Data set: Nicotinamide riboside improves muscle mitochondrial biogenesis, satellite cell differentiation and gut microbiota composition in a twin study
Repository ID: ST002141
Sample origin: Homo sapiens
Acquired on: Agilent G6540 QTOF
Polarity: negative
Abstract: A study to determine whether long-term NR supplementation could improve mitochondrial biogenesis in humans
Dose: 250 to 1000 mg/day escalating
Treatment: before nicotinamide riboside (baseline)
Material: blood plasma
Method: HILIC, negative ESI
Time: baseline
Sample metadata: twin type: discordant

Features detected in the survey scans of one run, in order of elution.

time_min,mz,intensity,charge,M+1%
12.25,578.996,1.2e3,-,-
12.25,280.991,9.7e2,-,-
12.25,793.003,8.5e2,-,-
12.26,774.998,1.3e3,-,-
12.26,296.993,1.2e3,-,-
12.26,581.003,1.2e3,-,-
12.26,827.007,1.0e3,-,-
12.26,286.985,9.5e2,-,-
12.26,939.002,8.4e2,-,-
12.27,536.995,1.2e3,-,-
12.27,242.990,9.9e2,-,-
12.27,753.009,9.8e2,-,-
12.27,893.002,9.1e2,-,-
12.27,372.992,9.0e2,-,-
12.27,841.003,8.9e2,-,-
12.27,923.009,8.4e2,-,-
12.28,735.000,1.0e3,-,-
12.29,677.008,1.1e3,-,-
12.29,638.996,1.1e3,-,-
12.29,850.999,9.9e2,-,-
12.29,284.997,9.8e2,-,-
12.30,252.991,9.1e2,-,-
12.31,346.995,1.2e3,-,-
12.31,383.000,1.2e3,-,-
12.31,424.993,1.2e3,-,-
12.31,883.004,8.7e2,-,-
12.32,919.001,9.4e2,-,-
12.32,282.997,9.2e2,-,-
12.32,830.994,8.2e2,-,-
12.33,727.000,1.1e3,-,-
12.33,240.990,1.0e3,-,-
12.33,192.990,9.0e2,-,-
12.33,943.010,8.5e2,-,-
12.35,550.993,1.2e3,-,-
12.35,566.994,1.2e3,-,-
12.35,691.000,9.5e2,-,-
12.36,341.001,1.2e3,-,-
12.36,562.999,1.2e3,-,-
12.36,258.994,1.0e3,-,-
12.36,913.009,8.6e2,-,-
12.37,738.998,1.1e3,-,-
12.38,364.990,1.2e3,-,-
12.38,841.007,1.0e3,-,-
12.38,837.008,9.9e2,-,-
12.38,829.008,9.6e2,-,-
12.38,703.007,9.5e2,-,-
12.38,970.999,8.2e2,-,-
12.39,625.008,8.7e2,-,-
12.40,647.000,1.2e3,-,-
12.40,330.997,1.1e3,-,-
12.40,732.997,9.8e2,-,-
12.41,632.998,1.2e3,-,-
12.41,620.992,9.8e2,-,-
12.41,752.999,8.8e2,-,-
12.41,558.990,8.4e2,-,-
12.41,246.999,8.2e2,-,-
12.42,498.996,1.3e3,-,-
12.42,901.007,9.1e2,-,-
12.43,446.989,1.1e3,-,-
12.44,424.996,1.2e3,-,-
